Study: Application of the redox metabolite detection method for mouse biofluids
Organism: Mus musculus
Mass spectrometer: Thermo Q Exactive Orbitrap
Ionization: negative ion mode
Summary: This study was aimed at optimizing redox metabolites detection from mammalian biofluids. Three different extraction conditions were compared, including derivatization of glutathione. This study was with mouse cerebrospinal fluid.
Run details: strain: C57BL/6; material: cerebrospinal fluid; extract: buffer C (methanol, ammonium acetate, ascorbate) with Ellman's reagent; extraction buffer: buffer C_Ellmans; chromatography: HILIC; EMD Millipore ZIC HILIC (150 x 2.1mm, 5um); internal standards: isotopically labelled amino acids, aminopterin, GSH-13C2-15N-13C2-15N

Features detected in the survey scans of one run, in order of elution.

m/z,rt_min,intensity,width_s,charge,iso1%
240.018,6.32,1.2e5,4,-,-
394.878,6.32,1.2e5,9,-,-
368.991,6.32,1.2e5,5,-,-
571.029,6.34,2.4e5,5,-,-
579.014,6.34,1.6e5,9,-,-
254.020,6.35,9.5e5,23,1,8
167.009,6.35,5.4e5,10,-,-
365.042,6.35,4.6e5,22,1,11
353.017,6.35,3.9e5,6,1,15
307.010,6.35,2.3e5,4,-,-
236.010,6.35,2.2e5,7,-,-
291.042,6.35,2.0e5,11,-,-
288.004,6.35,1.8e5,6,-,-
154.018,6.35,1.7e5,18,-,-
351.001,6.35,1.6e5,12,-,-
214.015,6.35,1.6e5,6,-,-
384.059,6.35,1.3e5,31,-,-
248.027,6.35,1.2e5,7,-,-
381.979,6.37,2.8e5,9,-,-
89.027,6.37,1.7e6,6,-,-
87.011,6.37,7.9e5,6,-,-
91.024,6.37,5.8e5,6,-,-
101.026,6.37,4.8e5,15,-,-
154.061,6.37,2.3e5,10,-,-
394.908,6.37,2.2e5,6,-,-
353.983,6.37,2.0e5,11,-,-
127.006,6.37,1.9e5,45,-,-
365.092,6.37,1.9e5,3,-,-
203.025,6.37,1.7e5,7,-,-
395.079,6.37,1.6e5,3,-,-
274.022,6.37,1.5e5,9,-,-
216.020,6.37,1.2e5,21,-,-
193.028,6.37,1.2e5,46,-,-
125.005,6.37,1.1e5,15,-,-
116.985,6.37,1.1e5,27,-,-
94.983,6.40,2.0e6,5,-,-
126.908,6.40,1.5e6,9,-,-
383.055,6.40,9.1e5,48,-,-
157.127,6.40,6.7e5,19,-,-
318.940,6.40,5.2e5,7,1,11
135.033,6.40,4.9e5,25,-,-
144.034,6.40,2.2e5,10,-,-
594.975,6.40,1.8e5,13,-,-
316.747,6.40,1.8e5,6,-,-
243.029,6.40,1.4e5,8,-,-
187.077,6.40,1.3e5,9,-,-
165.044,6.42,8.3e5,25,1,6
227.206,6.42,4.1e5,69,1,20
274.487,6.42,2.2e5,11,2,19
87.047,6.42,1.5e5,209,-,-
129.031,6.42,1.1e5,6,-,-
479.985,6.44,1.0e5,8,-,-
317.026,6.45,1.4e6,9,1,8
593.973,6.45,7.5e5,14,-,-
335.037,6.45,1.6e5,8,-,-
146.049,6.45,1.3e5,15,-,-
387.830,6.45,1.3e5,9,-,-
94.983,6.47,2.5e6,8,-,-
85.031,6.47,9.5e5,6,-,-
87.011,6.47,6.4e5,12,-,-
395.009,6.47,3.1e5,2,-,-
296.482,6.47,2.0e5,13,-,-
277.006,6.47,1.2e5,16,-,-
258.005,6.47,1.2e5,3,-,-
455.978,6.47,1.1e5,12,1,27
396.979,6.50,3.4e5,9,-,-
119.038,6.50,2.2e5,21,-,-
172.029,6.50,1.9e5,9,-,-
255.238,6.52,1.3e6,67,-,-
281.254,6.52,8.2e5,67,-,-
192.027,6.52,5.7e5,49,-,-
124.990,6.52,4.4e5,12,-,-
115.079,6.52,4.2e5,25,-,-
80.967,6.52,2.1e5,51,-,-
194.995,6.52,1.6e5,30,-,-
233.159,6.52,1.5e5,33,-,-
387.027,6.52,1.1e5,21,1,21
129.017,6.55,4.4e5,7,-,-
199.174,6.55,4.3e5,121,-,-
325.191,6.55,3.5e5,54,-,-
117.022,6.55,2.7e5,72,-,-
129.013,6.55,1.9e5,6,-,-
288.923,6.55,1.3e5,37,-,-
89.028,6.55,1.1e5,6,-,-
520.973,6.57,2.2e6,3,1,17
350.982,6.57,2.1e6,3,1,16
260.998,6.57,1.5e6,3,1,14
110.993,6.57,1.4e6,6,-,-
275.984,6.57,1.3e6,3,-,-
178.996,6.57,1.2e6,6,-,-
122.993,6.57,1.1e6,6,-,-
303.980,6.57,1.0e6,3,-,-
273.981,6.57,9.9e5,3,-,-
184.964,6.57,9.6e5,6,-,-
276.993,6.57,9.4e5,3,-,-
148.997,6.57,8.8e5,6,-,-
587.004,6.57,8.1e5,3,1,19
275.018,6.57,7.8e5,3,1,12
321.991,6.57,7.0e5,3,-,-
163.065,6.57,6.9e5,9,-,-
